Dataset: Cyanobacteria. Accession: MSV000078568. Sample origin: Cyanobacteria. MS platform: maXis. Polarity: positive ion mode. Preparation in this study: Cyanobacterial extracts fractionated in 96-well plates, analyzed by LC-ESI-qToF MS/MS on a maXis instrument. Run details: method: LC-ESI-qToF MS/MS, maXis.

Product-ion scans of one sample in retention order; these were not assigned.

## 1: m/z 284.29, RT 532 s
111.12 6
141.62 5
149.13 5
172.17 5
179.01 5
180.04 8
211.15 6
223.09 7
227.88 5
241.31 5
241.66 6
242.05 5
251.38 7
259.09 6
264.87 5
265.18 5
282.28 6
284.29 100

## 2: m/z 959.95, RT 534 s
216.87 9
226.94 9
226.97 10
228.96 12
264.14 12
288.91 11
403.10 9
424.29 10
693.51 10
733.37 10
752.83 9
826.84 9
846.26 10
880.70 10
881.17 10
907.67 9
917.08 10
959.97 100

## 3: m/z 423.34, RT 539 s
140.05 5
220.93 17
224.91 6
237.93 6
288.92 16
319.19 6
331.21 5
331.89 5
344.07 7
355.17 5
370.40 6
376.82 7
379.02 5
382.19 8
382.31 5
406.74 6
423.34 100
423.50 6

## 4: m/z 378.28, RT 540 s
105.55 100
130.33 74
220.02 78
230.07 88
336.71 100
341.23 86
355.81 88
358.35 92
376.25 88
378.30 92

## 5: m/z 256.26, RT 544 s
68.63 2
97.10 2
101.09 3
101.23 2
107.97 2
126.14 2
142.97 2
145.30 2
179.18 2
187.99 3
188.16 2
188.48 2
228.94 2
230.71 2
238.25 6
250.35 2
256.22 4
256.26 100

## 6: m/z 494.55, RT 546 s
154.05 7
184.90 6
226.95 10
242.28 8
244.54 5
288.93 5
317.65 7
328.03 5
381.30 11
382.31 6
424.89 5
434.25 6
436.27 5
457.14 6
460.27 5
488.29 6
494.28 9
494.57 100

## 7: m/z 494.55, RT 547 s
44.97 4
168.08 4
188.12 5
210.09 4
226.95 9
251.09 4
288.93 8
356.95 3
381.30 7
426.18 4
434.26 6
435.27 4
450.84 5
459.91 4
487.36 4
490.23 4
492.58 4
494.57 100

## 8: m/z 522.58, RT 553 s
214.15 4
240.91 4
252.87 5
257.58 4
263.13 4
270.32 4
294.90 4
388.84 4
401.70 5
427.81 5
461.18 4
479.27 4
486.52 4
498.57 4
499.00 5
507.28 4
520.22 4
522.60 100

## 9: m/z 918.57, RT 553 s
156.26 26
206.52 26
226.95 54
234.15 27
249.14 27
294.95 30
417.01 30
428.03 30
445.38 34
609.75 30
632.39 100
632.45 36
657.97 36
677.96 46
789.99 49
830.80 41
897.20 29
918.60 37

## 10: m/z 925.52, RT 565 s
158.96 11
176.04 6
184.97 6
226.95 21
229.24 7
243.94 8
331.97 7
382.85 7
677.98 9
678.26 7
716.28 7
790.95 9
922.01 100
922.49 10
923.01 57
923.99 8
925.52 8
925.56 8

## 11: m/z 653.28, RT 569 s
158.96 10
226.96 6
451.21 7
465.23 10
503.24 9
505.26 8
521.30 6
522.30 6
549.28 7
550.30 7
566.29 13
567.29 10
593.26 17
607.28 8
635.29 15
636.28 7
653.30 100
653.40 8

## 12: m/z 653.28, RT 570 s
422.25 4
423.26 3
465.23 6
493.24 4
501.23 3
503.24 8
504.25 4
521.28 9
522.30 3
547.28 4
549.28 12
550.29 6
566.28 12
575.26 6
576.27 5
593.28 5
635.28 10
653.30 100

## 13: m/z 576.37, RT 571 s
276.15 8
288.94 8
303.20 7
306.89 29
357.19 7
385.38 9
437.85 7
442.88 7
538.23 7
539.71 9
565.89 8
566.41 10
573.39 13
573.91 8
574.41 15
576.38 100
576.50 9
576.58 11

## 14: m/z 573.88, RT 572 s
137.03 54
158.97 58
220.93 60
237.07 100
254.13 65
266.28 68
294.93 53
302.80 65
314.86 58
354.04 56
404.98 56
412.83 64
424.90 54
435.84 60
471.39 64
507.32 74
540.87 62
573.89 58

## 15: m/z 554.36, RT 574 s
130.06 7
133.08 6
139.04 6
148.96 8
226.95 10
254.62 7
288.92 6
323.21 7
333.20 9
358.27 9
421.90 7
440.87 7
528.99 9
543.39 8
552.42 7
552.51 12
554.37 100
554.54 8

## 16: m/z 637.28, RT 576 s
158.96 7
226.95 16
362.92 9
430.91 16
473.23 11
477.23 7
485.24 8
486.25 8
487.22 6
503.24 7
559.27 52
560.28 13
561.28 11
587.26 10
588.27 10
619.29 32
620.29 9
637.30 100

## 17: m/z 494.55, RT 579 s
98.05 3
158.98 3
168.90 4
196.58 3
220.93 3
226.95 8
244.95 3
248.97 3
359.15 3
362.92 3
363.80 3
378.83 3
381.30 3
424.91 3
431.72 3
460.29 3
467.43 3
494.56 100

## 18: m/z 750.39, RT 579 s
158.96 8
178.72 8
220.93 7
226.95 8
403.14 7
607.61 9
684.68 7
693.34 12
693.43 8
699.64 8
703.16 7
709.38 100
709.50 7
710.38 40
711.38 44
712.38 12
713.39 9
746.94 7

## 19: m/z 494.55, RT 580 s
153.10 3
162.88 3
189.14 4
207.18 3
220.93 3
226.95 12
242.28 3
269.30 4
285.25 3
288.93 4
294.94 3
324.83 3
390.55 5
391.23 3
442.83 4
491.37 4
494.26 4
494.56 100

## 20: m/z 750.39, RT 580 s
166.42 6
207.96 5
226.95 8
277.17 6
362.88 6
443.56 6
569.67 6
609.39 5
653.31 9
671.77 5
674.74 6
709.38 100
710.38 37
711.37 36
712.38 20
713.40 6
717.67 5
746.99 5

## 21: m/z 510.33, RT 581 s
158.97 6
166.10 7
188.10 7
199.14 6
226.95 6
284.34 5
296.33 6
317.94 6
373.21 7
441.82 6
475.82 6
489.76 6
508.30 6
508.36 7
508.47 6
508.58 35
510.34 100
510.59 5

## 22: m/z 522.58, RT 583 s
107.97 2
177.09 2
184.89 4
226.96 2
255.65 2
288.92 2
295.10 2
317.24 3
320.87 3
362.92 2
367.19 2
388.86 2
389.61 2
411.26 2
489.28 2
511.62 2
520.58 4
522.60 100

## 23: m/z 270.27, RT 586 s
95.67 8
121.10 6
135.06 6
154.65 6
191.10 7
192.00 6
209.06 6
210.02 6
212.12 9
224.90 6
233.19 5
263.83 6
270.19 5
270.28 100
270.35 9

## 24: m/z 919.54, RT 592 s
55.39 25
145.06 26
171.94 27
176.86 23
226.95 100
288.92 23
306.90 23
396.17 25
453.98 24
603.41 23
651.86 28
781.72 30
790.00 55
818.54 25
844.23 30
865.17 26
871.45 22
919.53 32

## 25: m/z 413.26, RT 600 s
109.10 4
145.10 4
148.12 4
157.10 4
158.96 5
253.87 6
284.25 5
301.14 8
302.14 5
371.17 5
381.72 4
395.37 7
397.83 5
410.47 11
411.31 8
411.48 7
413.27 100
413.38 11

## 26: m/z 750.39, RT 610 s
226.95 3
693.35 7
694.37 4
709.38 100
710.38 59
711.38 52
712.38 27
713.39 4

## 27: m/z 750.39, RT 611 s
226.95 3
693.35 8
694.35 5
709.38 100
710.39 47
711.38 53
712.38 25
713.39 6
750.42 4

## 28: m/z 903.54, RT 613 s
107.97 9
226.95 38
492.25 17
515.24 20
519.25 21
520.24 35
549.29 10
559.24 11
575.26 11
593.27 12
594.27 10
606.28 34
607.29 21
634.88 13
635.29 13
770.83 11
886.55 9
903.56 100

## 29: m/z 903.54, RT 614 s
226.95 35
460.22 17
498.90 12
505.22 12
520.24 19
521.26 11
533.25 11
548.28 11
576.26 11
591.24 11
606.28 64
607.28 15
608.29 15
634.89 10
661.29 29
662.30 11
871.54 14
903.56 100

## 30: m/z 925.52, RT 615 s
226.95 12
294.94 6
309.89 6
310.83 6
430.92 7
449.27 7
585.80 6
789.99 8
814.75 6
848.30 6
851.70 7
907.53 10
921.84 6
922.01 100
922.11 12
922.19 11
923.02 39
925.53 20

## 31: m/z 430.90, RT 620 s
66.48 8
137.28 6
149.02 7
158.96 23
177.17 11
226.95 100
227.96 7
301.19 6
311.31 6
320.86 7
367.12 7
382.99 6
393.30 6
412.35 6
428.30 7
429.31 10
429.37 15
431.27 6

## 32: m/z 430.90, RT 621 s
158.97 17
221.87 6
226.95 100
227.96 14
294.95 7
320.87 10
331.25 6
331.91 5
334.77 5
362.93 8
381.83 5
389.96 6
396.74 5
415.37 7
428.29 5
429.22 5
429.32 9
429.37 13

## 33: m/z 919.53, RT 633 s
158.96 60
158.98 56
226.95 99
308.90 72
362.92 60
430.92 64
514.83 47
533.26 67
541.23 47
677.97 60
702.87 61
720.70 61
789.99 85
815.54 63
817.51 47
917.54 51
917.58 87
919.55 100

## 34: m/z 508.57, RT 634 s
188.60 8
226.95 26
227.96 7
256.29 7
284.22 7
287.49 7
306.89 14
320.09 8
341.35 7
433.00 6
442.30 7
450.50 7
453.87 7
471.81 7
486.83 9
506.53 12
508.46 9
508.58 100

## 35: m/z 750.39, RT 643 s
379.92 3
476.93 3
654.31 4
693.34 9
694.35 3
695.35 5
709.38 100
710.38 42
711.38 53
712.38 23
713.38 4
746.84 5

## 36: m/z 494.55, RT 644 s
158.96 3
226.95 14
240.27 1
263.79 1
310.91 1
310.97 1
359.22 1
362.92 2
397.09 1
417.24 2
434.87 1
445.79 1
471.77 1
489.81 1
492.32 1
492.55 1
492.88 1
494.57 100

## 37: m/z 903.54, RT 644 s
226.95 25
362.92 9
459.22 9
460.23 18
461.25 9
492.25 13
515.24 9
519.24 20
520.25 28
521.25 9
575.26 11
606.28 27
635.29 13
661.30 15
702.88 10
704.37 9
770.83 8
903.56 100

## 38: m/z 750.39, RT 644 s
158.97 3
226.95 11
227.96 3
239.07 4
290.15 4
478.85 4
514.25 3
654.33 4
656.31 4
692.85 3
693.34 5
696.35 3
709.38 100
710.38 46
711.38 55
712.38 16
713.39 8
747.83 5

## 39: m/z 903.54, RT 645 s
158.96 14
226.95 39
460.23 13
516.25 11
519.23 18
520.25 26
521.25 11
547.27 17
566.89 12
575.26 11
576.26 11
606.28 37
607.29 16
634.88 12
661.30 16
702.87 11
886.57 11
903.56 100

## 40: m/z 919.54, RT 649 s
47.20 29
158.97 28
226.95 100
430.92 39
437.21 23
484.85 25
552.26 48
591.27 28
620.75 25
632.40 25
649.30 25
789.98 38
809.79 24
825.28 28
851.58 24
900.60 24
917.69 23
919.56 49

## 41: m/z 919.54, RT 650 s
158.96 37
226.95 100
242.93 23
362.92 31
460.22 22
506.25 31
521.22 22
534.28 31
552.28 42
592.28 36
643.31 26
677.29 24
773.98 23
786.76 25
790.24 22
857.19 24
917.57 65
919.57 59

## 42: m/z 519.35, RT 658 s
226.95 18
270.31 26
318.39 14
318.97 16
358.10 12
370.64 12
381.30 12
435.95 13
450.19 12
455.90 13
456.68 20
471.28 13
482.32 13
492.63 13
516.53 16
517.37 12
519.26 15
519.37 100

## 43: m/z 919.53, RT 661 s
158.96 21
226.95 47
362.93 26
478.27 21
491.25 19
531.26 20
544.25 23
551.26 20
564.26 23
573.23 20
578.29 25
579.28 24
604.27 27
622.29 19
651.28 20
901.54 22
917.61 20
919.56 100

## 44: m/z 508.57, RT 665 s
188.88 6
226.95 13
236.55 6
256.26 6
256.29 6
270.31 6
285.31 6
306.89 6
352.81 6
377.16 6
382.42 6
430.93 6
475.82 7
492.56 7
506.29 6
506.57 9
508.31 6
508.58 100

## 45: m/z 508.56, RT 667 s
147.10 8
158.98 10
200.86 8
226.95 8
256.26 8
257.27 18
271.00 8
284.30 17
284.33 9
285.82 8
289.79 10
378.12 10
390.18 8
403.10 9
466.52 9
505.56 8
506.53 14
508.58 100

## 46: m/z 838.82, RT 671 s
90.98 8
92.16 8
147.62 9
158.97 9
226.95 100
227.96 22
294.94 20
342.90 9
362.92 16
430.92 14
498.90 19
551.49 8
566.89 42
634.88 13
702.87 56
703.87 12
838.58 9
838.83 16

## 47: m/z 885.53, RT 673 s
110.50 39
158.96 47
226.95 51
294.93 54
362.92 62
474.23 36
551.29 37
575.27 60
592.25 39
593.29 36
609.27 36
634.87 43
635.30 36
775.54 38
776.53 39
827.55 44
881.69 39
885.56 100

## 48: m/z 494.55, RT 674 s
61.32 3
70.20 3
99.12 3
158.97 3
226.95 23
270.32 5
292.96 4
294.94 4
362.93 9
365.93 3
430.91 6
445.96 3
453.77 3
459.29 3
473.42 3
489.82 3
490.40 3
494.57 100

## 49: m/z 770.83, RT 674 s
98.29 11
158.96 32
216.92 11
218.94 11
226.95 100
362.75 11
362.93 15
382.85 10
397.32 10
417.03 11
430.91 69
431.93 11
436.43 11
498.90 62
566.89 12
567.89 13
634.99 11
694.74 10

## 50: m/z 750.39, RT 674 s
158.97 17
226.95 24
227.96 11
325.02 11
363.94 11
385.02 10
467.53 11
647.45 11
648.81 12
653.31 13
684.37 10
693.34 14
709.38 100
710.38 75
711.38 65
712.38 19
746.85 17
747.85 25

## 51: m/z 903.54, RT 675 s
226.95 40
362.92 11
430.91 12
492.26 10
498.90 11
519.25 8
520.25 14
566.89 10
575.26 25
576.26 8
606.28 14
634.87 10
661.30 19
662.31 17
702.86 9
770.84 12
838.84 8
903.57 100

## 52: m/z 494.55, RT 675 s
55.52 3
69.62 4
155.19 3
158.97 6
226.95 14
242.29 5
270.31 3
298.27 4
306.89 3
344.15 3
362.93 7
401.25 4
430.91 4
434.40 3
454.80 3
461.30 4
492.51 3
494.57 100

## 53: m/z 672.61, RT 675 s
82.36 12
132.96 11
158.97 16
265.96 10
344.86 10
362.92 14
430.92 16
498.89 14
532.99 10
570.46 12
601.57 13
658.67 11
659.66 13
669.47 41
669.71 12
669.96 19
670.46 18
672.62 100

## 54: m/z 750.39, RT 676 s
116.42 8
158.97 16
226.95 17
362.93 10
430.91 7
432.78 8
483.99 8
498.89 6
605.49 6
697.25 7
702.85 7
709.38 100
710.38 48
711.38 46
712.38 33
747.84 9
748.85 10
750.43 11

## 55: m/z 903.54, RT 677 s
158.96 9
226.95 49
294.94 10
505.23 12
515.24 13
519.24 16
520.24 25
575.26 38
576.27 10
606.28 14
634.88 17
661.30 40
662.31 16
702.86 10
770.85 10
838.84 11
871.54 12
903.57 100

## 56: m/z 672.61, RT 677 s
128.96 7
148.94 9
226.95 11
267.20 9
334.80 7
352.82 7
362.92 7
363.95 8
430.92 9
490.31 9
603.43 7
654.61 7
669.47 36
669.96 14
670.47 19
670.95 9
672.63 100
672.76 7

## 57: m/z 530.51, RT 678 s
73.49 4
107.97 5
144.88 5
158.96 17
226.95 56
227.94 6
227.96 5
289.11 5
399.22 6
496.32 5
508.66 4
525.84 6
526.32 5
528.35 5
528.39 5
528.54 14
530.45 8
530.53 100

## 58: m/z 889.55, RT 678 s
158.97 12
226.95 31
473.23 11
515.25 15
517.26 13
531.25 11
533.26 16
547.27 17
575.26 54
576.28 24
609.26 10
775.55 12
829.57 12
886.56 22
887.57 100
887.65 55
889.57 25
889.66 20

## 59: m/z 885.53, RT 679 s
226.95 34
308.08 13
404.91 13
430.91 15
439.50 13
515.24 32
516.24 25
543.31 12
547.27 14
563.38 13
575.27 100
576.27 83
588.06 15
593.26 12
658.83 13
822.48 12
885.56 44
885.81 12

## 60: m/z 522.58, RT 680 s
158.97 2
270.31 3
271.32 1
298.27 1
299.28 1
320.87 3
330.86 1
387.52 1
388.86 1
390.26 1
455.03 1
465.39 1
488.33 1
507.52 1
520.44 3
520.58 2
522.44 1
522.60 100
